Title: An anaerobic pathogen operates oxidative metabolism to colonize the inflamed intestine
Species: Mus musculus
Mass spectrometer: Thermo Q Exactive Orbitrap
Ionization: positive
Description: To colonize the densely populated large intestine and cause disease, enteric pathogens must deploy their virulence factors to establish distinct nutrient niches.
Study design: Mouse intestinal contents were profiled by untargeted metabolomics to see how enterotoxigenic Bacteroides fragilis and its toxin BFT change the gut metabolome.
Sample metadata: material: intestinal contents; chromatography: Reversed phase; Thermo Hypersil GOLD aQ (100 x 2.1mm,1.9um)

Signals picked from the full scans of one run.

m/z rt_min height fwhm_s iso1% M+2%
118.0862 11.86 2.4e6 2 - -
83.0609 11.86 1.3e6 3 - -
480.2780 11.87 4.9e6 3 28 5
118.0862 11.87 2.3e6 2 - -
498.2885 11.87 1.5e6 3 27 6
1031.5907 11.87 1.3e6 2 56 22
462.2673 11.87 7.6e5 3 24 7
538.2810 11.88 1.6e6 3 30 -
336.2380 11.88 1.2e6 3 18 -
319.2115 11.88 1.1e6 3 18 -
507.2738 11.90 1.2e6 3 26 4
83.0609 11.91 1.4e6 8 - -
456.3109 11.96 1.2e6 3 30 4
590.3229 11.96 8.3e5 3 28 13
118.0862 11.98 2.0e6 2 - -
118.0862 12.01 2.2e6 1 - -
118.0862 12.03 2.4e6 4 - -
83.0609 12.04 1.4e6 3 - -
118.0862 12.06 2.2e6 2 - -
593.3334 12.06 1.2e6 3 38 7
74.0964 12.06 7.3e5 2 - -
466.7840 12.07 7.7e5 3 17 -
467.2862 12.07 7.6e5 3 16 -
502.3159 12.08 7.6e5 3 46 -
118.0861 12.08 2.4e6 6 - -
1040.6052 12.08 1.5e6 4 - -
535.3317 12.09 7.7e6 6 - -
83.0608 12.10 1.8e6 7 - -
773.9446 12.10 1.2e6 4 85 -
538.2808 12.10 3.5e6 8 - -
462.2671 12.10 2.5e6 6 28 6
1048.6169 12.11 2.1e6 5 61 -
575.3360 12.11 1.4e6 5 29 -
114.6191 12.11 1.1e6 5 - -
133.3292 12.11 1.0e6 6 - -
1032.0917 12.11 9.4e5 3 51 -
782.4579 12.11 1.3e6 4 73 -
1040.1038 12.11 1.2e6 3 90 -
536.3345 12.11 9.0e5 5 - -
74.0964 12.13 8.4e5 8 - -
87.0808 12.13 7.7e5 7 - -
305.2321 12.14 1.1e6 3 - -
587.2865 12.14 2.3e6 3 44 -
539.2843 12.14 1.0e6 8 - -
467.2866 12.15 2.3e6 2 21 -
406.2951 12.15 1.4e6 2 23 -
90.5262 12.17 7.7e5 33 - -
118.0862 12.18 2.5e6 7 - -
363.1947 12.22 1.4e6 3 19 -
589.3022 12.26 4.3e6 3 35 -
118.0862 12.27 2.2e6 5 - -
496.3035 12.30 7.3e5 3 27 -
325.1547 12.31 1.9e6 3 22 2
406.2954 12.31 3.2e6 2 26 3
502.3165 12.32 7.3e5 3 34 5
532.2943 12.36 3.0e6 2 28 4
549.3207 12.36 1.5e6 2 29 4
336.2533 12.36 1.6e6 3 21 2
118.0862 12.36 2.1e6 2 - -
595.2721 12.36 8.2e5 3 30 8
363.1948 12.37 1.2e6 3 18 6
382.1861 12.40 1.1e6 3 20 -
118.0862 12.41 2.1e6 2 - -
496.2729 12.45 1.3e6 3 28 4
83.0609 12.46 1.4e6 14 - -
536.2654 12.47 1.5e6 4 30 5
118.0862 12.50 2.2e6 7 - -
83.0609 12.53 1.4e6 7 - -
489.3074 12.56 2.8e6 3 28 4
419.1611 12.56 8.8e5 3 20 -
267.1162 12.56 8.0e5 3 15 4
363.1948 12.56 7.9e5 3 19 -
397.1793 12.56 2.8e6 3 22 4
470.3267 12.57 2.6e6 2 32 5
694.3771 12.57 1.7e6 2 73 -
517.3309 12.60 2.6e6 2 29 -
500.3042 12.60 8.7e5 2 26 6
442.3164 12.61 3.7e6 3 24 3
83.0609 12.62 1.4e6 4 - -
607.1749 12.62 1.4e6 3 37 7
118.0862 12.63 2.2e6 3 - -
547.3050 12.63 2.4e6 3 30 4
118.0862 12.64 2.3e6 3 - -
486.3217 12.65 3.2e6 3 34 5
450.2964 12.65 1.0e6 3 26 -
531.3102 12.65 7.2e6 3 30 4
496.2730 12.65 3.2e6 2 25 5
514.2837 12.66 3.1e6 3 30 4
74.0964 12.67 8.5e5 28 - -
345.1810 12.68 7.7e5 3 22 -
344.2796 12.71 2.0e6 3 19 2
83.0609 12.71 1.3e6 5 - -
486.3216 12.73 8.8e5 2 34 5
533.3257 12.73 8.0e5 3 29 4
450.2963 12.75 1.2e6 3 24 5
74.0964 12.75 1.1e6 9 - -
118.0862 12.76 2.2e6 4 - -
389.2685 12.77 1.0e6 2 24 3
426.1943 12.78 8.0e5 3 22 5
514.2834 12.81 9.7e5 3 29 6
